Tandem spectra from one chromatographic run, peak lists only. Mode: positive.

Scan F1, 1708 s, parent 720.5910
mz=267.217 int=25
mz=278.991 int=30
mz=361.951 int=26
mz=398.847 int=31
mz=419.080 int=35
mz=464.122 int=89
mz=478.158 int=222
mz=479.127 int=35
mz=481.806 int=190
mz=482.316 int=1000
mz=509.671 int=36
mz=537.128 int=225
mz=564.298 int=25
mz=577.400 int=21
mz=578.315 int=454
mz=579.398 int=388
mz=598.696 int=24
mz=634.708 int=37
mz=641.206 int=27
mz=657.240 int=24
mz=659.283 int=25
mz=687.303 int=24

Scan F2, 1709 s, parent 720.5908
mz=280.153 int=52
mz=344.882 int=25
mz=359.030 int=27
mz=392.336 int=62
mz=399.172 int=53
mz=405.360 int=23
mz=464.287 int=73
mz=476.877 int=25
mz=478.141 int=326
mz=479.102 int=65
mz=480.333 int=35
mz=481.030 int=22
mz=482.197 int=1000
mz=510.332 int=75
mz=524.284 int=33
mz=537.153 int=226
mz=567.335 int=40
mz=577.363 int=85
mz=578.354 int=425
mz=579.459 int=556
mz=591.609 int=21
mz=604.260 int=37
mz=613.740 int=33
mz=620.215 int=21
mz=674.072 int=24
mz=675.460 int=44
mz=676.132 int=35
mz=693.456 int=22

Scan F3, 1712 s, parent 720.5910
mz=231.029 int=39
mz=292.958 int=36
mz=327.385 int=35
mz=332.918 int=37
mz=391.281 int=23
mz=392.255 int=123
mz=464.329 int=152
mz=477.965 int=185
mz=478.489 int=106
mz=479.219 int=107
mz=482.100 int=1000
mz=482.782 int=39
mz=491.972 int=25
mz=510.292 int=34
mz=510.991 int=78
mz=537.194 int=255
mz=563.867 int=22
mz=577.450 int=55
mz=578.332 int=234
mz=579.465 int=182
mz=621.274 int=42
mz=627.460 int=37
mz=657.789 int=44
mz=666.532 int=72
mz=675.352 int=77
mz=701.204 int=22
mz=702.222 int=102

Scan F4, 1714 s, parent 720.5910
mz=325.115 int=21
mz=392.301 int=21
mz=432.956 int=30
mz=451.129 int=29
mz=464.345 int=57
mz=478.258 int=171
mz=479.230 int=92
mz=482.242 int=1000
mz=537.205 int=176
mz=549.378 int=36
mz=577.942 int=136
mz=578.460 int=540
mz=579.447 int=313
mz=584.877 int=30
mz=589.208 int=23
mz=602.469 int=26
mz=622.857 int=35
mz=631.369 int=21
mz=676.414 int=40
mz=688.113 int=29
mz=701.399 int=90
mz=702.292 int=95
mz=703.091 int=39

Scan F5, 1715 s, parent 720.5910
mz=329.195 int=57
mz=351.296 int=43
mz=382.290 int=39
mz=392.083 int=27
mz=464.418 int=198
mz=478.039 int=397
mz=478.583 int=36
mz=481.734 int=68
mz=482.323 int=845
mz=510.500 int=27
mz=537.255 int=367
mz=545.500 int=31
mz=554.960 int=36
mz=565.464 int=44
mz=577.369 int=42
mz=578.312 int=1000
mz=579.292 int=865
mz=601.159 int=85
mz=619.386 int=53
mz=631.083 int=24
mz=639.417 int=40
mz=663.917 int=36
mz=674.247 int=81
mz=683.561 int=108
mz=684.287 int=61
mz=701.313 int=137
mz=702.419 int=104
mz=703.352 int=80

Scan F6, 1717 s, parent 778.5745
mz=294.201 int=145
mz=364.114 int=26
mz=387.123 int=294
mz=392.134 int=1000
mz=418.147 int=111
mz=637.149 int=40
mz=760.275 int=104

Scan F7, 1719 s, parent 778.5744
mz=294.207 int=130
mz=387.126 int=281
mz=392.122 int=1000
mz=418.106 int=92
mz=637.133 int=38
mz=760.223 int=104

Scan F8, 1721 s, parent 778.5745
mz=294.196 int=150
mz=387.137 int=293
mz=392.096 int=1000
mz=418.114 int=116
mz=637.170 int=37
mz=760.198 int=97

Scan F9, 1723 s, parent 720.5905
mz=381.205 int=23
mz=392.214 int=54
mz=464.371 int=36
mz=473.362 int=33
mz=478.172 int=146
mz=479.121 int=32
mz=480.036 int=32
mz=480.991 int=94
mz=482.270 int=276
mz=537.496 int=44
mz=567.300 int=27
mz=577.626 int=164
mz=578.266 int=162
mz=579.243 int=1000
mz=592.833 int=23
mz=605.232 int=69
mz=628.406 int=85
mz=656.891 int=37
mz=658.470 int=34
mz=669.035 int=24
mz=675.174 int=43
mz=677.289 int=30
mz=702.245 int=66
mz=702.958 int=43

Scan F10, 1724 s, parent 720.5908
mz=401.029 int=29
mz=478.263 int=70
mz=479.250 int=34
mz=482.238 int=215
mz=535.501 int=42
mz=537.282 int=30
mz=563.202 int=23
mz=577.536 int=33
mz=578.485 int=126
mz=579.251 int=1000
mz=584.449 int=25
mz=599.054 int=58
mz=631.528 int=38
mz=674.258 int=53
mz=675.599 int=54
mz=677.050 int=31
mz=702.379 int=178

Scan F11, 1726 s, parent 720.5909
mz=234.126 int=55
mz=310.134 int=35
mz=320.951 int=50
mz=415.042 int=27
mz=456.787 int=43
mz=477.991 int=75
mz=482.283 int=282
mz=491.833 int=23
mz=562.000 int=21
mz=578.310 int=71
mz=579.253 int=1000
mz=591.283 int=55
mz=619.833 int=67
mz=628.799 int=36
mz=658.706 int=28
mz=668.876 int=26
mz=671.043 int=44
mz=675.080 int=108
mz=676.833 int=24
mz=702.367 int=68
mz=702.921 int=83
mz=710.833 int=26

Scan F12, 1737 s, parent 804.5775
mz=364.066 int=238
mz=390.027 int=140
mz=392.073 int=44
mz=415.064 int=39
mz=418.100 int=38
mz=441.181 int=125
mz=443.690 int=29
mz=444.192 int=128
mz=605.287 int=98
mz=619.276 int=1000
mz=663.165 int=28
mz=786.236 int=86

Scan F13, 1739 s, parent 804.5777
mz=364.068 int=145
mz=390.158 int=122
mz=392.134 int=31
mz=415.218 int=42
mz=418.208 int=53
mz=441.232 int=96
mz=444.179 int=106
mz=605.273 int=90
mz=619.266 int=1000
mz=663.146 int=20
mz=786.287 int=78

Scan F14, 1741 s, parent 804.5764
mz=364.052 int=145
mz=390.090 int=115
mz=392.131 int=33
mz=415.226 int=37
mz=418.235 int=73
mz=441.216 int=81
mz=444.218 int=141
mz=605.355 int=77
mz=618.715 int=57
mz=619.305 int=1000
mz=786.208 int=62

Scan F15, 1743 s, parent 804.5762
mz=364.146 int=97
mz=390.105 int=107
mz=415.305 int=31
mz=418.089 int=47
mz=441.164 int=59
mz=444.092 int=108
mz=605.287 int=70
mz=619.257 int=1000
mz=786.305 int=47

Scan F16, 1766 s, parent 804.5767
mz=294.191 int=22
mz=348.286 int=27
mz=359.151 int=38
mz=364.059 int=28
mz=390.111 int=43
mz=392.110 int=125
mz=413.098 int=35
mz=418.124 int=20
mz=444.082 int=56
mz=446.163 int=371
mz=619.293 int=1000
mz=786.214 int=60

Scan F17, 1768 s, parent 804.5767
mz=294.309 int=31
mz=348.247 int=32
mz=359.098 int=38
mz=364.223 int=30
mz=390.221 int=38
mz=392.136 int=201
mz=413.056 int=65
mz=418.148 int=29
mz=444.225 int=65
mz=446.146 int=385
mz=605.365 int=22
mz=619.249 int=1000
mz=786.250 int=84

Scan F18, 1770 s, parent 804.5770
mz=294.162 int=53
mz=348.236 int=31
mz=359.205 int=31
mz=364.046 int=28
mz=390.173 int=30
mz=391.656 int=27
mz=392.215 int=307
mz=413.203 int=95
mz=418.097 int=22
mz=444.160 int=63
mz=446.170 int=397
mz=619.288 int=1000
mz=786.231 int=102

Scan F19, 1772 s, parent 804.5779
mz=294.169 int=83
mz=348.302 int=27
mz=359.177 int=37
mz=364.037 int=35
mz=390.167 int=42
mz=392.117 int=520
mz=413.112 int=141
mz=418.148 int=27
mz=444.103 int=76
mz=446.147 int=407
mz=619.272 int=1000
mz=663.239 int=21
mz=786.242 int=99

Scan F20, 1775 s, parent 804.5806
mz=294.168 int=172
mz=348.339 int=40
mz=359.190 int=39
mz=364.106 int=25
mz=390.207 int=28
mz=392.104 int=1000
mz=413.106 int=279
mz=418.112 int=24
mz=444.111 int=58
mz=446.131 int=427
mz=619.258 int=911
mz=663.165 int=26
mz=785.775 int=21
mz=786.300 int=137

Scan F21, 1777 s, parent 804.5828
mz=294.200 int=152
mz=348.359 int=27
mz=359.098 int=41
mz=364.215 int=23
mz=390.161 int=28
mz=392.100 int=1000
mz=413.099 int=299
mz=418.073 int=32
mz=441.238 int=20
mz=444.272 int=36
mz=446.134 int=310
mz=619.296 int=542
mz=786.304 int=233

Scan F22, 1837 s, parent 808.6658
mz=391.187 int=124
mz=392.223 int=148
mz=417.418 int=117
mz=419.078 int=103
mz=504.262 int=263
mz=505.398 int=164
mz=506.269 int=304
mz=507.133 int=213
mz=523.500 int=109
mz=535.126 int=45
mz=605.635 int=85
mz=625.375 int=57
mz=628.403 int=103
mz=646.157 int=147
mz=665.529 int=208
mz=666.458 int=212
mz=667.362 int=531
mz=696.038 int=105
mz=720.005 int=380
mz=720.906 int=686
mz=747.530 int=99
mz=749.166 int=980
mz=761.820 int=87
mz=765.036 int=60
mz=773.417 int=53
mz=776.292 int=105
mz=790.055 int=1000
mz=790.787 int=69

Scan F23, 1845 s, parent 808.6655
mz=292.250 int=32
mz=293.083 int=32
mz=388.833 int=35
mz=390.132 int=86
mz=418.167 int=31
mz=466.040 int=117
mz=496.417 int=43
mz=506.127 int=281
mz=569.583 int=35
mz=624.500 int=47
mz=665.917 int=35
mz=666.583 int=42
mz=667.247 int=186
mz=671.250 int=58
mz=748.250 int=32
mz=749.107 int=1000
mz=749.693 int=108
mz=776.546 int=130
mz=790.500 int=56

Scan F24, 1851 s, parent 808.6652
mz=267.083 int=72
mz=372.210 int=219
mz=388.167 int=65
mz=391.167 int=72
mz=425.333 int=57
mz=536.965 int=138
mz=548.083 int=88
mz=575.500 int=75
mz=583.000 int=46
mz=628.583 int=60
mz=639.618 int=180
mz=664.750 int=57
mz=665.636 int=135
mz=666.917 int=62
mz=682.500 int=69
mz=734.464 int=125
mz=749.230 int=1000
mz=765.321 int=193
mz=769.750 int=97
mz=776.538 int=135

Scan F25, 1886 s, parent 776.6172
mz=294.135 int=29
mz=310.168 int=46
mz=385.217 int=67
mz=392.158 int=440
mz=412.028 int=33
mz=477.151 int=136
mz=492.146 int=147
mz=504.253 int=31
mz=506.247 int=71
mz=524.455 int=111
mz=538.308 int=47
mz=591.191 int=179
mz=591.702 int=31
mz=613.307 int=28
mz=632.448 int=53
mz=634.350 int=161
mz=635.277 int=1000
mz=639.451 int=35
mz=648.388 int=29
mz=668.722 int=31
mz=677.285 int=64
mz=696.639 int=29
mz=730.789 int=38
mz=733.272 int=893
mz=757.751 int=41
mz=758.654 int=93
mz=759.278 int=28
mz=770.463 int=41

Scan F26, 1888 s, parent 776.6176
mz=268.960 int=26
mz=327.047 int=29
mz=363.279 int=30
mz=385.245 int=38
mz=392.079 int=400
mz=465.240 int=93
mz=492.197 int=389
mz=505.790 int=35
mz=513.291 int=29
mz=514.984 int=56
mz=523.830 int=158
mz=524.334 int=151
mz=561.547 int=27
mz=577.451 int=28
mz=591.320 int=336
mz=593.701 int=29
mz=632.273 int=87
mz=633.336 int=224
mz=634.236 int=309
mz=635.008 int=786
mz=635.533 int=480
mz=670.031 int=27
mz=686.883 int=35
mz=729.783 int=36
mz=733.172 int=1000
mz=736.444 int=33
mz=758.146 int=114
mz=759.202 int=36

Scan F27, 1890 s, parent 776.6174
mz=294.037 int=22
mz=385.160 int=53
mz=389.696 int=30
mz=392.170 int=263
mz=407.127 int=33
mz=438.312 int=42
mz=465.032 int=27
mz=483.055 int=67
mz=492.168 int=232
mz=493.976 int=50
mz=506.323 int=44
mz=524.302 int=136
mz=538.368 int=38
mz=577.208 int=25
mz=591.259 int=273
mz=632.303 int=24
mz=633.217 int=268
mz=634.687 int=495
mz=635.398 int=823
mz=685.042 int=24
mz=695.634 int=25
mz=731.618 int=28
mz=732.193 int=156
mz=733.302 int=1000
mz=739.501 int=36
mz=740.297 int=37
mz=757.982 int=67
mz=758.576 int=50

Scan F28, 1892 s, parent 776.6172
mz=298.151 int=33
mz=385.172 int=89
mz=392.203 int=153
mz=463.296 int=26
mz=465.039 int=67
mz=492.302 int=153
mz=506.314 int=84
mz=518.421 int=31
mz=524.238 int=77
mz=560.242 int=27
mz=582.539 int=30
mz=591.232 int=214
mz=633.176 int=50
mz=634.352 int=278
mz=635.306 int=1000
mz=677.024 int=57
mz=678.717 int=25
mz=685.952 int=25
mz=713.130 int=45
mz=729.957 int=23
mz=730.601 int=36
mz=733.127 int=885
mz=733.664 int=203
mz=740.112 int=24
mz=741.488 int=28
mz=756.965 int=24
mz=758.489 int=23

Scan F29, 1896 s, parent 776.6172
mz=385.161 int=39
mz=392.166 int=50
mz=414.132 int=59
mz=445.018 int=28
mz=492.291 int=29
mz=506.180 int=22
mz=524.066 int=89
mz=538.174 int=20
mz=591.296 int=126
mz=634.472 int=106
mz=635.219 int=636
mz=733.195 int=1000
mz=757.455 int=31

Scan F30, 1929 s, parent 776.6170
mz=385.145 int=25
mz=392.047 int=32
mz=414.201 int=41
mz=463.331 int=23
mz=465.186 int=33
mz=482.997 int=22
mz=492.138 int=24
mz=524.235 int=28
mz=591.287 int=79
mz=612.927 int=43
mz=633.423 int=46
mz=634.958 int=592
mz=635.466 int=236
mz=733.159 int=1000
mz=733.698 int=65
mz=740.787 int=20

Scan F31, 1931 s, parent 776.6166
mz=392.320 int=87
mz=414.051 int=23
mz=465.116 int=44
mz=591.388 int=47
mz=634.486 int=88
mz=635.186 int=796
mz=653.462 int=29
mz=677.015 int=21
mz=733.154 int=1000
mz=733.741 int=102

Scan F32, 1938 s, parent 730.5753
mz=294.180 int=118
mz=339.128 int=155
mz=364.160 int=47
mz=392.088 int=1000
mz=418.076 int=21
mz=446.187 int=29
mz=589.260 int=33
mz=712.152 int=67

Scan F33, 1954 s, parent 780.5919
mz=294.175 int=143
mz=364.147 int=36
mz=389.110 int=293
mz=389.685 int=26
mz=391.367 int=28
mz=392.116 int=1000
mz=417.138 int=21
mz=418.198 int=42
mz=420.202 int=23
mz=639.230 int=31
mz=762.239 int=93

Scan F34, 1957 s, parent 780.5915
mz=294.186 int=162
mz=364.113 int=38
mz=389.113 int=283
mz=390.124 int=27
mz=392.147 int=1000
mz=418.257 int=32
mz=420.197 int=33
mz=639.279 int=29
mz=712.238 int=20
mz=762.177 int=89

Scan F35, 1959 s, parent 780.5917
mz=294.144 int=160
mz=364.080 int=28
mz=389.123 int=279
mz=390.091 int=26
mz=392.105 int=1000
mz=418.216 int=43
mz=420.287 int=24
mz=639.116 int=25
mz=762.279 int=88

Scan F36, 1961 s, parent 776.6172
mz=294.291 int=36
mz=338.118 int=104
mz=369.197 int=51
mz=371.085 int=68
mz=385.198 int=56
mz=392.260 int=389
mz=430.955 int=34
mz=464.325 int=85
mz=465.361 int=43
mz=478.463 int=37
mz=492.253 int=80
mz=494.050 int=37
mz=505.547 int=33
mz=527.261 int=80
mz=590.545 int=40
mz=591.258 int=198
mz=635.171 int=953
mz=635.801 int=43
mz=641.043 int=41
mz=652.633 int=59
mz=676.487 int=44
mz=692.330 int=51
mz=730.114 int=34
mz=733.265 int=1000
mz=757.453 int=94
mz=758.039 int=218
mz=758.665 int=84
mz=767.111 int=55

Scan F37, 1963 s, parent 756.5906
mz=292.141 int=83
mz=320.229 int=38
mz=339.039 int=62
mz=367.127 int=187
mz=390.079 int=1000
mz=392.075 int=50
mz=393.133 int=85
mz=394.004 int=33
mz=418.114 int=530
mz=446.152 int=108
mz=615.160 int=138
mz=738.320 int=120

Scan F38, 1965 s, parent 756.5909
mz=292.172 int=72
mz=320.138 int=29
mz=339.104 int=76
mz=367.126 int=206
mz=390.098 int=1000
mz=392.163 int=48
mz=393.174 int=77
mz=394.184 int=32
mz=418.097 int=571
mz=446.124 int=113
mz=615.150 int=152
mz=615.657 int=30
mz=738.285 int=122

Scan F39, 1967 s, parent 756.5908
mz=292.162 int=87
mz=320.225 int=47
mz=339.055 int=95
mz=367.149 int=210
mz=390.077 int=1000
mz=392.098 int=44
mz=393.220 int=65
mz=394.182 int=28
mz=418.098 int=635
mz=446.168 int=136
mz=615.159 int=159
mz=738.283 int=149

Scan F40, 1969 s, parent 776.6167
mz=220.872 int=29
mz=313.360 int=40
mz=329.031 int=34
mz=338.031 int=81
mz=341.288 int=23
mz=354.745 int=63
mz=387.959 int=24
mz=392.177 int=177
mz=419.117 int=43
mz=436.234 int=37
mz=464.183 int=49
mz=478.374 int=39
mz=478.973 int=31
mz=510.130 int=30
mz=538.137 int=36
mz=579.217 int=22
mz=591.231 int=142
mz=604.557 int=32
mz=620.384 int=37
mz=634.604 int=107
mz=635.240 int=655
mz=703.138 int=28
mz=717.489 int=44
mz=730.381 int=47
mz=733.222 int=1000
mz=739.625 int=39
mz=758.234 int=80

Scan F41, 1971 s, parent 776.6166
mz=300.959 int=46
mz=372.696 int=61
mz=385.280 int=49
mz=392.286 int=167
mz=415.037 int=46
mz=449.290 int=51
mz=463.164 int=74
mz=494.288 int=53
mz=520.134 int=50
mz=521.050 int=40
mz=522.462 int=42
mz=524.245 int=79
mz=531.549 int=72
mz=579.425 int=80
mz=591.196 int=284
mz=628.109 int=49
mz=635.152 int=1000
mz=652.173 int=125
mz=656.534 int=50
mz=676.870 int=67
mz=695.287 int=34
mz=713.038 int=40
mz=729.664 int=74
mz=730.359 int=51
mz=733.058 int=646
mz=733.562 int=554
mz=740.579 int=61
mz=744.685 int=80

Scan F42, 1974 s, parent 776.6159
mz=294.303 int=32
mz=308.961 int=22
mz=323.032 int=28
mz=364.053 int=41
mz=385.206 int=55
mz=390.276 int=38
mz=392.034 int=252
mz=435.815 int=43
mz=464.168 int=63
mz=465.199 int=51
mz=478.244 int=41
mz=492.260 int=91
mz=524.284 int=23
mz=565.292 int=40
mz=591.175 int=239
mz=613.083 int=42
mz=625.499 int=61
mz=634.500 int=23
mz=635.197 int=1000
mz=652.396 int=48
mz=681.784 int=49
mz=731.667 int=50
mz=733.300 int=706
mz=740.615 int=148
mz=744.545 int=29
mz=749.469 int=26
mz=757.872 int=67
mz=758.432 int=115

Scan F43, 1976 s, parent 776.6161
mz=239.300 int=48
mz=338.319 int=127
mz=341.244 int=91
mz=385.431 int=156
mz=392.195 int=260
mz=436.111 int=59
mz=452.216 int=51
mz=467.033 int=61
mz=492.137 int=61
mz=493.554 int=88
mz=502.834 int=125
mz=521.041 int=90
mz=524.153 int=116
mz=591.372 int=237
mz=634.447 int=133
mz=635.274 int=908
mz=652.447 int=53
mz=663.169 int=57
mz=688.465 int=58
mz=708.622 int=58
mz=713.210 int=114
mz=728.950 int=73
mz=732.866 int=170
mz=733.385 int=1000
mz=740.048 int=56
mz=744.680 int=130
mz=757.585 int=177
mz=758.473 int=310

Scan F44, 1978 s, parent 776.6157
mz=257.098 int=78
mz=294.234 int=55
mz=355.047 int=95
mz=364.256 int=66
mz=390.325 int=76
mz=392.284 int=391
mz=428.954 int=109
mz=436.085 int=78
mz=465.259 int=63
mz=476.040 int=42
mz=510.113 int=46
mz=520.634 int=86
mz=537.470 int=46
mz=591.365 int=370
mz=634.701 int=45
mz=635.259 int=893
mz=652.534 int=86
mz=657.388 int=42
mz=671.839 int=78
mz=677.164 int=72
mz=680.884 int=47
mz=700.948 int=48
mz=710.974 int=48
mz=730.292 int=41
mz=733.205 int=1000
mz=744.202 int=70
mz=752.947 int=42
mz=758.438 int=524

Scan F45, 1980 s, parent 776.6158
mz=338.312 int=122
mz=370.300 int=93
mz=392.177 int=572
mz=463.212 int=123
mz=465.038 int=98
mz=478.210 int=66
mz=506.342 int=195
mz=538.204 int=122
mz=565.585 int=114
mz=577.306 int=85
mz=591.326 int=541
mz=593.297 int=158
mz=631.049 int=67
mz=634.701 int=500
mz=635.311 int=767
mz=640.718 int=62
mz=652.287 int=101
mz=676.082 int=149
mz=695.035 int=64
mz=730.169 int=196
mz=732.497 int=125
mz=733.244 int=1000
mz=740.265 int=179
mz=744.197 int=142
mz=746.622 int=59
mz=756.884 int=60
mz=758.319 int=220
mz=758.951 int=111

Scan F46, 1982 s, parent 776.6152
mz=280.964 int=61
mz=291.284 int=71
mz=390.218 int=60
mz=392.256 int=554
mz=422.287 int=60
mz=429.038 int=79
mz=473.256 int=155
mz=502.760 int=138
mz=506.165 int=84
mz=521.532 int=59
mz=590.544 int=60
mz=591.301 int=464
mz=593.120 int=114
mz=634.906 int=542
mz=635.453 int=872
mz=640.630 int=97
mz=656.785 int=73
mz=658.627 int=85
mz=692.126 int=71
mz=724.908 int=234
mz=730.454 int=124
mz=731.454 int=77
mz=733.274 int=1000
mz=740.286 int=62
mz=744.525 int=70
mz=758.191 int=314
mz=758.696 int=70
mz=766.503 int=126

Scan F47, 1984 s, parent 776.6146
mz=337.953 int=43
mz=385.247 int=96
mz=392.234 int=323
mz=445.209 int=50
mz=483.195 int=42
mz=496.125 int=54
mz=503.112 int=75
mz=504.278 int=54
mz=506.287 int=79
mz=520.806 int=185
mz=523.083 int=35
mz=579.500 int=29
mz=591.282 int=118
mz=605.450 int=51
mz=635.026 int=711
mz=635.537 int=84
mz=641.373 int=112
mz=652.533 int=51
mz=678.381 int=55
mz=692.112 int=74
mz=705.833 int=38
mz=712.999 int=140
mz=730.117 int=118
mz=733.261 int=1000
mz=736.750 int=30
mz=743.041 int=41
mz=753.046 int=45
mz=758.213 int=258

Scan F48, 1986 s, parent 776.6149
mz=280.900 int=130
mz=284.787 int=39
mz=298.936 int=46
mz=340.200 int=62
mz=390.378 int=92
mz=392.167 int=288
mz=444.659 int=98
mz=470.118 int=54
mz=506.089 int=125
mz=520.369 int=62
mz=538.297 int=50
mz=543.119 int=50
mz=565.035 int=43
mz=591.067 int=291
mz=593.090 int=100
mz=593.595 int=64
mz=633.110 int=57
mz=634.833 int=209
mz=635.399 int=562
mz=652.281 int=45
mz=660.288 int=63
mz=729.290 int=65
mz=731.138 int=65
mz=733.172 int=1000
mz=739.469 int=62
mz=749.789 int=57
mz=758.167 int=350
mz=758.787 int=72

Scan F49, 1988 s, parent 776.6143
mz=266.877 int=93
mz=294.299 int=90
mz=341.291 int=79
mz=370.989 int=90
mz=371.667 int=53
mz=387.833 int=45
mz=392.304 int=314
mz=434.840 int=64
mz=448.039 int=88
mz=463.201 int=97
mz=465.459 int=115
mz=484.417 int=54
mz=501.796 int=140
mz=506.138 int=127
mz=508.288 int=83
mz=591.165 int=443
mz=592.380 int=69
mz=631.631 int=72
mz=635.086 int=999
mz=647.127 int=97
mz=672.390 int=107
mz=709.206 int=68
mz=733.332 int=1000
mz=737.447 int=114
mz=740.500 int=122
mz=744.167 int=50
mz=758.195 int=533
mz=759.318 int=154

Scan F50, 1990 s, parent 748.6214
mz=317.215 int=58
mz=322.126 int=55
mz=356.765 int=70
mz=364.195 int=148
mz=366.863 int=56
mz=385.284 int=45
mz=389.999 int=114
mz=429.959 int=60
mz=430.729 int=170
mz=431.782 int=54
mz=465.157 int=107
mz=478.364 int=94
mz=492.349 int=131
mz=505.541 int=66
mz=510.271 int=187
mz=531.200 int=47
mz=564.698 int=60
mz=602.683 int=103
mz=605.491 int=198
mz=606.458 int=259
mz=607.313 int=1000
mz=647.882 int=47
mz=648.888 int=58
mz=702.281 int=72
mz=704.756 int=68
mz=705.298 int=454
mz=706.865 int=69
mz=730.485 int=648

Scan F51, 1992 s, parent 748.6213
mz=364.247 int=143
mz=379.174 int=59
mz=406.372 int=44
mz=412.706 int=38
mz=422.720 int=49
mz=430.768 int=85
mz=478.456 int=40
mz=480.252 int=59
mz=491.730 int=51
mz=506.710 int=46
mz=510.342 int=148
mz=565.339 int=75
mz=585.958 int=33
mz=604.163 int=83
mz=605.305 int=106
mz=606.272 int=162
mz=607.337 int=1000
mz=612.210 int=35
mz=629.616 int=86
mz=637.216 int=46
mz=640.618 int=33
mz=648.878 int=69
mz=665.923 int=81
mz=704.940 int=227
mz=705.492 int=104
mz=714.691 int=84
mz=725.955 int=36
mz=730.031 int=161

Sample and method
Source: Homo sapiens
Preparation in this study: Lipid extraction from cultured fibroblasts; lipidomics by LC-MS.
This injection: treatment: human cytomegalovirus infection; material: fibroblast cells
Dataset: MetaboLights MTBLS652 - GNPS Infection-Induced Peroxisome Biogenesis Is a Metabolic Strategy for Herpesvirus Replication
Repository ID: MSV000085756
